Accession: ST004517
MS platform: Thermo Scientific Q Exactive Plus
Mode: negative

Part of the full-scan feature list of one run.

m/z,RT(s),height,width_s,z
188.0354,293,5.7e5,3,1
144.0455,293,1.5e5,4,-
234.0808,293,1.1e5,5,-
227.1039,293,1.8e5,11,1
176.0354,293,8.5e4,3,-
165.1033,295,3.3e5,4,1
294.0709,295,1.1e5,3,-
277.0806,295,9.9e4,4,-
227.0562,295,4.7e5,3,1
344.1463,295,2.2e5,3,1
443.1921,297,8.3e4,3,1
280.0828,298,8.8e4,3,1
241.1084,298,8.6e4,4,1
303.0624,298,2.1e5,3,1
214.0334,298,8.5e4,5,-
274.9862,298,8.4e4,7,-
112.9856,299,6.3e5,179,-
197.0431,299,1.5e5,6,-
293.1006,300,1.1e5,3,-
335.0885,302,3.8e5,4,1
261.0075,302,2.0e5,3,1
293.1508,302,1.0e5,4,1
258.9919,302,1.0e5,3,-
405.2243,302,3.4e5,25,-
374.1568,302,9.4e4,3,-
115.0400,304,1.8e5,6,1
896.3047,304,8.5e4,4,1
89.0244,304,8.8e5,13,-
260.0389,304,9.3e4,4,-
138.0561,305,4.3e5,4,1
145.0507,305,2.6e5,5,1
239.1040,305,2.3e5,4,1
182.0461,305,1.3e5,4,-
123.0452,305,1.2e5,4,-
341.1467,305,1.1e5,4,1
233.1032,305,8.2e4,3,-
286.0571,306,9.2e4,4,-
263.1403,308,1.7e5,5,1
300.0184,308,1.3e5,3,1
369.1779,309,1.1e5,6,1
284.1254,309,4.8e5,4,1
153.0194,309,6.3e5,4,1
293.1146,309,3.6e5,3,1
305.0783,310,1.4e5,3,1
241.1085,310,1.3e5,4,1
235.0825,310,1.2e5,3,1
211.0614,311,1.0e5,4,1
161.0820,312,4.8e5,7,-
303.0182,312,2.9e5,3,1
335.0887,313,6.4e5,3,1
165.0194,313,3.4e5,12,-
309.1194,314,1.8e5,3,1
369.0287,314,2.6e5,4,1
1041.3562,314,8.6e4,3,1
165.0193,316,4.2e5,3,-
183.0300,316,1.2e5,4,1
245.0933,317,2.6e5,6,-
287.1250,317,1.1e5,5,1
243.1715,317,2.8e5,3,1
259.0725,317,1.1e5,3,1
165.0194,318,5.0e5,3,-
246.0981,318,1.2e5,7,1
275.0233,319,4.2e5,3,1
305.0781,319,1.3e5,3,1
285.0440,319,3.0e5,3,1
308.0712,319,1.3e5,3,1
120.9965,319,1.1e5,4,-
267.0988,320,5.6e5,3,1
162.0562,320,2.6e5,3,1
274.0335,320,8.4e4,4,-
258.9920,321,4.5e5,3,1
349.0930,321,2.9e5,6,1
375.1675,322,9.7e4,4,1
431.1196,322,8.9e4,3,1
189.0770,323,1.6e5,3,-
243.0511,323,1.0e5,4,-
165.0193,323,6.1e5,5,-
239.9973,323,5.7e5,3,1
188.0930,323,1.5e5,3,1
230.1035,324,1.6e5,3,1
293.1509,325,4.2e5,3,1
190.0511,325,9.3e4,4,1
215.0828,325,1.5e5,4,-
324.1090,326,2.6e5,3,1
328.1515,326,1.2e5,4,1
253.1083,326,1.1e5,3,1
316.1878,326,8.6e4,3,-
181.0508,326,1.5e5,4,1
131.0713,327,2.2e5,7,-
201.0770,327,2.2e5,4,1
196.0252,327,1.1e5,4,-
811.4794,328,2.2e5,6,1
473.2116,328,1.4e5,9,-
150.0560,328,1.4e5,4,-
234.0806,328,1.1e5,3,-
429.0497,328,9.4e4,3,1
273.0076,328,7.8e5,3,1
310.0933,328,1.3e5,3,1
108.0454,328,8.1e4,4,-
651.2439,329,5.0e5,3,1
266.9945,329,1.6e5,4,1
89.0244,329,9.0e5,40,-
101.0608,329,8.9e4,6,-
447.0603,330,2.3e5,3,1
197.0431,330,1.5e5,7,1
107.0502,330,1.0e5,4,-
219.0276,330,8.1e4,4,-
151.0401,330,6.8e5,4,1
342.1307,330,1.6e5,3,1
344.1174,330,8.4e4,3,1
468.2198,331,9.1e5,9,1
252.0879,331,4.0e5,3,1
181.0143,331,1.2e5,3,1
315.0835,331,1.1e5,3,1
131.0713,331,6.1e5,4,1
167.0350,331,5.0e5,4,1
345.0652,331,1.0e5,3,-
241.0720,331,8.9e4,3,-
347.0918,331,8.6e4,3,-
490.2020,331,8.5e4,10,1
431.2133,331,8.5e4,8,-
344.1827,332,1.7e5,3,1
315.0546,333,3.2e5,4,1
224.0566,333,1.9e5,3,-
343.1987,333,1.2e5,7,1
263.1402,333,1.5e5,3,1
259.0725,333,1.4e5,4,1
318.1096,334,2.0e5,6,1
159.0663,335,9.3e5,3,1
243.1714,335,5.4e5,3,1
331.1309,336,4.7e5,3,1
297.1344,336,3.2e5,6,-
178.0511,336,1.4e5,4,-
316.1878,336,2.6e5,4,1
267.1291,336,2.3e5,4,-
385.1141,336,9.2e4,4,1
286.1774,337,1.0e5,5,1
203.0926,338,1.6e5,4,1
263.1038,339,4.2e5,3,1
394.0601,339,2.3e5,4,1
111.0815,339,1.1e5,4,-
223.1090,339,8.3e4,4,-
166.0226,339,7.9e5,3,1
717.2094,339,1.5e5,4,1
261.1246,340,5.6e5,30,1
335.0773,340,5.0e5,4,1
211.0249,340,2.8e5,3,1
398.0727,340,8.1e4,4,-
305.0701,341,5.4e5,3,1
233.0068,341,2.3e5,4,1
249.9970,341,1.7e5,4,1
353.0278,341,8.9e4,3,-
391.1373,342,1.9e5,3,1
353.1455,342,1.2e5,3,1
275.1040,342,8.3e4,4,1
730.8433,342,8.1e4,3,2
161.0821,343,2.4e5,3,1
300.1930,343,1.6e5,6,1
289.0721,343,2.7e5,3,1
352.0677,343,1.2e5,3,1
201.1135,344,3.4e5,4,1
179.0352,344,2.5e5,3,1
247.1189,344,8.6e4,4,1
399.1887,344,8.3e4,3,1
242.9971,344,1.0e5,3,-
304.1227,345,2.0e5,3,1
228.0881,345,4.9e5,5,-
157.0507,345,3.1e5,4,-
333.0256,345,8.1e4,4,1
242.0132,347,2.2e5,3,1
367.1037,348,7.9e5,3,1
340.0548,348,8.9e4,3,-
385.0601,348,1.1e5,3,1
241.1196,348,1.0e5,3,1
344.1829,348,1.9e5,3,1
264.0913,349,1.2e5,3,1
259.1190,349,1.1e5,9,1
613.2838,349,9.4e4,3,1
363.1201,350,2.8e5,3,1
279.1087,350,1.8e5,3,1
329.0702,350,9.9e4,3,1
157.0507,351,4.8e5,6,-
325.0726,351,9.1e4,3,-
261.0883,351,3.1e5,4,1
153.0194,351,2.8e5,5,1
383.0444,351,1.3e5,3,1
475.2399,351,8.9e4,8,1
227.1292,352,1.0e5,4,-
229.1080,352,8.2e4,4,-
137.0245,353,6.8e5,4,1
172.0981,353,1.5e5,5,1
209.0458,354,3.8e5,4,1
421.1367,356,7.6e5,3,1
113.0608,356,4.9e5,3,1
438.1268,356,2.8e5,3,1
375.1312,356,1.7e5,3,1
255.0887,356,1.0e5,3,1
341.0675,356,8.1e4,3,-
89.0246,356,7.4e5,3,-
409.0601,357,1.3e5,3,1
